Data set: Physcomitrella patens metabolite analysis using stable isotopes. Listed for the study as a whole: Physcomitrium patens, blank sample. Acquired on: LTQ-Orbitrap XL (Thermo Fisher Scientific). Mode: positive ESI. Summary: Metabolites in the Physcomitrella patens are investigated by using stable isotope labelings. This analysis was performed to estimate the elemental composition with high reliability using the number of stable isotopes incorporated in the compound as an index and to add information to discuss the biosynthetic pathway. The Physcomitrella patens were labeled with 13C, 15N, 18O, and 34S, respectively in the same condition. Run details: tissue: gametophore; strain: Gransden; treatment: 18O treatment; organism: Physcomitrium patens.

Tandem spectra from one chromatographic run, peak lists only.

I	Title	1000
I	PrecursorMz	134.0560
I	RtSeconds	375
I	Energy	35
117.020; 100
61.031; 80
90.980; 66
116.253; 5
END

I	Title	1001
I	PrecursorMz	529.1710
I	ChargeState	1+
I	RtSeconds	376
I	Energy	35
367.086; 100
407.061; 89
482.895; 53
353.140; 45
510.489; 34
468.933; 32
412.964; 26
500.753; 23
454.892; 19
349.960; 19
232.184; 19
485.838; 19
349.110; 19
430.908; 18
453.014; 15
511.776; 11
377.341; 11
400.242; 11
297.751; 8
407.758; 8
319.981; 7
317.002; 7
END

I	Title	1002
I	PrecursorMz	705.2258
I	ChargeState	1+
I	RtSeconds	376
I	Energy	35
644.888; 100
627.712; 30
528.650; 18
367.173; 17
543.095; 12
377.085; 10
687.761; 10
244.211; 10
584.699; 8
643.653; 6
596.742; 5
588.663; 5
341.966; 3
END

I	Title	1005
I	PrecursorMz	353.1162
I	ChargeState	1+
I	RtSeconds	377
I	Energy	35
177.057; 100
134.079; 5
END

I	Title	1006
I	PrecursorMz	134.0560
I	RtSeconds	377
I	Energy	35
117.010; 100
61.080; 75
91.107; 58
115.995; 5
END

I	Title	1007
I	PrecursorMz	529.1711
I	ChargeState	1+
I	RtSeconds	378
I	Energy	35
468.998; 100
406.951; 87
510.605; 86
367.178; 57
353.099; 50
349.009; 42
485.889; 42
395.113; 39
441.123; 33
493.135; 33
482.801; 32
363.143; 30
511.339; 28
487.068; 26
396.889; 19
512.491; 18
246.981; 17
431.094; 16
382.288; 16
487.846; 16
456.880; 15
364.986; 14
END

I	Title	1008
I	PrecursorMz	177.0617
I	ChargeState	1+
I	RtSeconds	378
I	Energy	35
135.063; 100
132.045; 45
134.039; 36
61.013; 25
62.059; 11
160.009; 5
137.053; 4
88.033; 4
END

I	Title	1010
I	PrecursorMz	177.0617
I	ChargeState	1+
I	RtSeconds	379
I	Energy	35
133.978; 100
61.046; 27
END

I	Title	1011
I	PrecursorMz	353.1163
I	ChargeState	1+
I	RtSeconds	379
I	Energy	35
177.053; 100
134.064; 5
END

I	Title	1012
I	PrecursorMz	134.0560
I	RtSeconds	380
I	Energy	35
117.017; 100
61.016; 85
90.982; 66
88.078; 5
END

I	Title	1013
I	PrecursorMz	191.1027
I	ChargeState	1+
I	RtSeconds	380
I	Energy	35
173.104; 100
174.118; 39
62.040; 25
END

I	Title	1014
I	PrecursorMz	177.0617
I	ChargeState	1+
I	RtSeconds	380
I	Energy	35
135.024; 100
132.061; 53
133.975; 38
61.064; 26
62.038; 13
137.057; 8
160.007; 6
88.045; 4
END

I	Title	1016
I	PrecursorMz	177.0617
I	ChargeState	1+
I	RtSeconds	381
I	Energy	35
134.039; 100
61.035; 29
END

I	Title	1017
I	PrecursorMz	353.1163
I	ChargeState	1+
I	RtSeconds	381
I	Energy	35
177.068; 100
293.062; 7
335.010; 6
134.114; 6
337.160; 3
END

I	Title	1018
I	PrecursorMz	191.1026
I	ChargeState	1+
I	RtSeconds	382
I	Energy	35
173.136; 100
174.127; 38
62.025; 27
145.040; 5
END

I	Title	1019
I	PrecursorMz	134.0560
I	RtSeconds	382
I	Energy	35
116.999; 100
61.022; 88
91.014; 66
116.128; 45
88.054; 13
END

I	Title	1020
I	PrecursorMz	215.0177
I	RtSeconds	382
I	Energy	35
99.048; 100
120.048; 46
191.938; 21
154.951; 20
74.073; 12
179.124; 8
122.103; 7
73.088; 7
196.996; 7
172.039; 6
182.891; 5
198.093; 4
END

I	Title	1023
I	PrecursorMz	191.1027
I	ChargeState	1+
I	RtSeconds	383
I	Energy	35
173.156; 100
174.182; 39
62.078; 27
145.090; 8
162.864; 4
END

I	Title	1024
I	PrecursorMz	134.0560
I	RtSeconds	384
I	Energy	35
117.067; 100
116.061; 88
61.051; 79
91.056; 63
88.102; 37
73.998; 8
END

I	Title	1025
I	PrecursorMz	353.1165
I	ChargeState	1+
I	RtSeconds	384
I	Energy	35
177.101; 100
335.018; 30
307.017; 14
255.010; 13
293.061; 11
337.183; 10
277.054; 8
134.070; 7
191.150; 7
249.165; 6
309.102; 6
234.960; 5
262.906; 5
335.975; 5
312.040; 5
322.988; 5
310.120; 4
216.989; 4
332.975; 4
308.032; 4
290.947; 3
317.019; 3
END

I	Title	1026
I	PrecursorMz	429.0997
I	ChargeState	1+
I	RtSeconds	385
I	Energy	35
300.049; 100
341.208; 5
298.151; 4
411.037; 3
END

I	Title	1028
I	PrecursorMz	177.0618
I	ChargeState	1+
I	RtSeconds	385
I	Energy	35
133.990; 100
61.034; 28
132.093; 4
135.099; 3
END

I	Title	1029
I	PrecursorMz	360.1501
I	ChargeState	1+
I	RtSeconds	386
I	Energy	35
324.770; 100
342.802; 79
306.817; 12
288.910; 11
341.984; 10
276.737; 5
180.054; 5
198.191; 5
163.043; 4
127.128; 3
END

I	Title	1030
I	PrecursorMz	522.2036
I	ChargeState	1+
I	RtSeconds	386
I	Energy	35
324.896; 100
504.539; 97
486.730; 43
485.998; 18
503.425; 14
177.140; 6
342.974; 4
342.134; 3
423.990; 3
END

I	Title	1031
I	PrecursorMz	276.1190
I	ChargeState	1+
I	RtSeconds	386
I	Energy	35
147.081; 100
130.071; 29
END

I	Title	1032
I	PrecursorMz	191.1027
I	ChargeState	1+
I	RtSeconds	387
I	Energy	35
173.109; 100
174.117; 32
62.017; 22
144.992; 18
182.122; 15
163.044; 6
161.118; 5
146.140; 5
147.082; 4
133.069; 4
132.105; 3
END

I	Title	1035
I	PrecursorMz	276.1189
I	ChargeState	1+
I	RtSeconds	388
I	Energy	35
147.097; 100
130.166; 29
END

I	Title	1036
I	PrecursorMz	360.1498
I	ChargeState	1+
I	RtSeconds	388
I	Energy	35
326.795; 100
344.797; 86
281.127; 23
343.995; 15
326.051; 13
308.822; 11
290.798; 11
272.120; 7
200.138; 4
278.844; 4
288.853; 3
324.977; 3
198.066; 3
END

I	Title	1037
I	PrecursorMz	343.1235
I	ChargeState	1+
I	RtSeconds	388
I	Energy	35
324.830; 100
288.928; 14
283.293; 10
306.778; 8
323.396; 3
END

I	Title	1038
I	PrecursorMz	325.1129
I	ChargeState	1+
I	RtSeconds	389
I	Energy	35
288.998; 100
162.911; 76
144.981; 53
127.036; 40
271.006; 30
259.023; 22
288.332; 22
306.855; 20
97.077; 9
247.129; 8
258.140; 6
253.193; 6
109.091; 4
217.105; 3
END

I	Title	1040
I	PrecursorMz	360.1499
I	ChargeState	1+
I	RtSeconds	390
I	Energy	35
342.805; 100
324.926; 95
324.283; 36
342.135; 15
306.986; 13
289.000; 11
180.082; 7
198.082; 7
276.816; 5
163.079; 3
END

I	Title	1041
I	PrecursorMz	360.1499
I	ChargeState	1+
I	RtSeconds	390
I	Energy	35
344.732; 100
326.958; 92
326.251; 23
281.105; 16
291.082; 9
309.003; 9
272.053; 4
200.057; 4
278.836; 4
288.908; 4
308.290; 3
END

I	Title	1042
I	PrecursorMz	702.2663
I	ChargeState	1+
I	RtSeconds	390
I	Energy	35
666.408; 100
402.086; 93
END

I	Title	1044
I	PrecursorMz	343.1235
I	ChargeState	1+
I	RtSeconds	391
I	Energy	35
324.982; 100
324.270; 22
289.014; 11
306.860; 7
325.968; 6
276.888; 4
163.140; 3
127.049; 3
END

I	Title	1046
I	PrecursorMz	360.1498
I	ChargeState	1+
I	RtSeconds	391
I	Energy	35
324.844; 100
342.844; 92
342.210; 20
324.040; 17
289.071; 12
306.978; 10
198.117; 7
180.093; 5
276.895; 5
END

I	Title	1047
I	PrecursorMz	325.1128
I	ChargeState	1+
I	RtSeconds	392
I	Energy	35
288.937; 100
162.928; 54
145.045; 34
270.987; 32
127.064; 22
288.240; 21
258.982; 18
306.915; 16
253.129; 6
246.989; 6
97.100; 6
258.278; 3
END

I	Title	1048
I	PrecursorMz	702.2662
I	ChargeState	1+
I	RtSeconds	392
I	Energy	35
530.686; 100
473.252; 35
527.447; 29
476.261; 13
END

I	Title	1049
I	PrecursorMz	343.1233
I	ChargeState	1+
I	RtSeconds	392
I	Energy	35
324.966; 100
324.242; 17
288.911; 10
325.985; 8
289.947; 3
163.010; 3
END

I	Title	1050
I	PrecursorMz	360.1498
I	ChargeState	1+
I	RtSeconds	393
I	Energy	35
326.929; 100
344.803; 82
344.030; 17
290.880; 12
326.059; 11
281.112; 10
308.957; 9
200.081; 4
325.077; 3
198.129; 3
288.962; 3
308.311; 3
END

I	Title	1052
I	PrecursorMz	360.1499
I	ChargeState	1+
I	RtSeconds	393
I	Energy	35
324.800; 100
342.856; 81
342.085; 19
289.081; 12
306.954; 11
198.161; 6
180.056; 5
276.931; 4
323.382; 4
258.990; 3
END

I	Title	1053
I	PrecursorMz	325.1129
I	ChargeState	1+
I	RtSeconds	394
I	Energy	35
289.059; 100
162.961; 48
144.998; 32
271.039; 32
127.067; 21
288.263; 18
258.958; 15
307.025; 14
253.243; 7
258.315; 6
247.127; 5
97.132; 4
END

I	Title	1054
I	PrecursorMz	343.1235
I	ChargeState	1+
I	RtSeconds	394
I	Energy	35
324.980; 100
324.358; 19
288.884; 13
326.026; 12
196.198; 11
148.155; 6
289.877; 4
127.043; 4
163.026; 3
END

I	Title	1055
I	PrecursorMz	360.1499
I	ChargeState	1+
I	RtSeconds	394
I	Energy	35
344.700; 100
326.868; 90
281.115; 19
326.031; 13
308.685; 11
290.945; 9
272.148; 4
200.011; 4
324.911; 3
END

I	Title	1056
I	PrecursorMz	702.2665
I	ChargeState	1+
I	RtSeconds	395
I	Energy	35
684.149; 100
281.245; 71
522.018; 59
445.158; 22
END

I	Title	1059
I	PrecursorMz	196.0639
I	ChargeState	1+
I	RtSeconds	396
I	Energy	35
100.069; 100
114.096; 51
152.056; 45
108.102; 29
178.198; 7
134.031; 7
70.000; 7
88.121; 3
END

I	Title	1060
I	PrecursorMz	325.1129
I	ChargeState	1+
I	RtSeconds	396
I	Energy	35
289.010; 100
163.075; 51
145.004; 31
271.034; 28
127.069; 21
258.959; 16
288.194; 15
307.085; 10
253.031; 8
97.107; 5
247.088; 5
204.082; 3
END

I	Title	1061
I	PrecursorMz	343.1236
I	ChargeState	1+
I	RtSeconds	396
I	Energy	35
324.914; 100
196.113; 42
148.094; 35
324.311; 18
288.843; 14
326.056; 13
289.886; 4
162.987; 4
283.117; 3
END

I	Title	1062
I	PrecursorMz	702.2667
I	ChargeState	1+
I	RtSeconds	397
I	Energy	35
520.882; 100
313.667; 96
666.587; 82
684.390; 70
360.870; 27
505.237; 10
681.787; 9
END

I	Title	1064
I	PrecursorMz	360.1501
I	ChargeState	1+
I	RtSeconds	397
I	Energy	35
324.944; 100
342.993; 90
324.341; 30
342.213; 23
306.895; 14
288.983; 13
198.091; 7
276.818; 6
180.150; 5
162.964; 4
323.226; 3
145.108; 3
258.973; 3
END

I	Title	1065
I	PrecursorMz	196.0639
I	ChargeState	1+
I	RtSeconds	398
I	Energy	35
100.057; 100
152.101; 49
107.998; 31
178.180; 9
134.076; 6
END

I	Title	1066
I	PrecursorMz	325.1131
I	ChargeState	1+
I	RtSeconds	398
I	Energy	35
288.977; 100
162.959; 53
145.058; 37
270.999; 25
127.157; 24
306.880; 17
258.892; 16
288.158; 14
204.084; 8
253.053; 6
247.079; 5
258.265; 4
END

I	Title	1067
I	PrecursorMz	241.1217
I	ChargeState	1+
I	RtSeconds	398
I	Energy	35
196.111; 100
END

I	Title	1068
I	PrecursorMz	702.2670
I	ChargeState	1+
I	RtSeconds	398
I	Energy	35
505.309; 100
684.755; 93
432.008; 72
593.999; 71
506.929; 53
540.119; 46
490.109; 38
342.974; 29
522.261; 23
639.024; 23
END

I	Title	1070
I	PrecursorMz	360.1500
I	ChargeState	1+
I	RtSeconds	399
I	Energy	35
324.895; 100
342.837; 87
324.230; 24
342.102; 20
289.121; 13
306.926; 11
276.845; 7
198.132; 6
180.047; 5
END

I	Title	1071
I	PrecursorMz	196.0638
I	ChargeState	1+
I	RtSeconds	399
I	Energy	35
100.079; 100
114.042; 50
152.103; 46
108.080; 33
70.019; 8
178.149; 7
134.096; 5
END

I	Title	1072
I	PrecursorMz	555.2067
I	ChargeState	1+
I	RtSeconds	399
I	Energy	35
375.334; 100
396.919; 58
196.189; 52
537.084; 48
393.144; 42
456.835; 21
357.084; 14
307.012; 14
277.071; 10
357.797; 10
332.915; 9
392.449; 9
537.949; 8
356.247; 7
336.761; 7
213.035; 6
END

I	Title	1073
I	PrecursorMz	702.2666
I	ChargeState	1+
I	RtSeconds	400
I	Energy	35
594.036; 100
520.956; 67
360.350; 54
506.978; 41
675.779; 39
592.274; 35
539.877; 31
436.452; 27
445.008; 20
639.602; 17
683.416; 15
END

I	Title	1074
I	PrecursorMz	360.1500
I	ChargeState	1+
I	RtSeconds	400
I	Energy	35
326.799; 100
344.842; 85
281.146; 25
308.771; 10
290.942; 9
344.072; 9
325.861; 9
272.181; 5
200.163; 5
278.923; 4
288.903; 4
END

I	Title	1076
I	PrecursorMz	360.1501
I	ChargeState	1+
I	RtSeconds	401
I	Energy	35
324.891; 100
342.932; 84
342.261; 27
324.244; 22
306.926; 12
289.083; 11
198.222; 7
180.078; 6
277.049; 4
END

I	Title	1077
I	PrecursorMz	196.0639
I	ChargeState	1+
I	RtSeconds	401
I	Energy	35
100.095; 100
114.068; 55
152.054; 45
107.969; 29
134.105; 7
70.079; 7
178.111; 5
88.035; 4
END

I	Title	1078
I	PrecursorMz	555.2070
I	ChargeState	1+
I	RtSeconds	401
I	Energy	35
374.986; 100
396.872; 98
392.941; 84
537.186; 55
196.183; 53
456.872; 28
375.781; 25
306.856; 19
356.844; 16
336.771; 15
276.982; 15
357.728; 10
332.944; 7
273.077; 6
213.017; 5
519.383; 4
288.878; 4
368.880; 4
457.498; 3
END

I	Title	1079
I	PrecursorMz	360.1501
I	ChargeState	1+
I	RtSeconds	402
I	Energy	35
344.745; 100
326.953; 99
281.150; 33
326.201; 19
308.915; 11
290.994; 10
272.110; 6
289.037; 4
325.127; 4
200.143; 4
182.102; 3
END

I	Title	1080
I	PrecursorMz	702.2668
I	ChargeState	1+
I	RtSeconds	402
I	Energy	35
593.923; 100
507.158; 88
522.405; 70
529.412; 51
357.852; 48
540.000; 44
537.835; 41
530.985; 34
657.001; 29
610.345; 21
391.050; 21
444.948; 18
325.312; 17
666.907; 15
430.282; 14
343.195; 11
433.028; 11
683.365; 11
591.623; 10
428.919; 8
543.759; 8
END
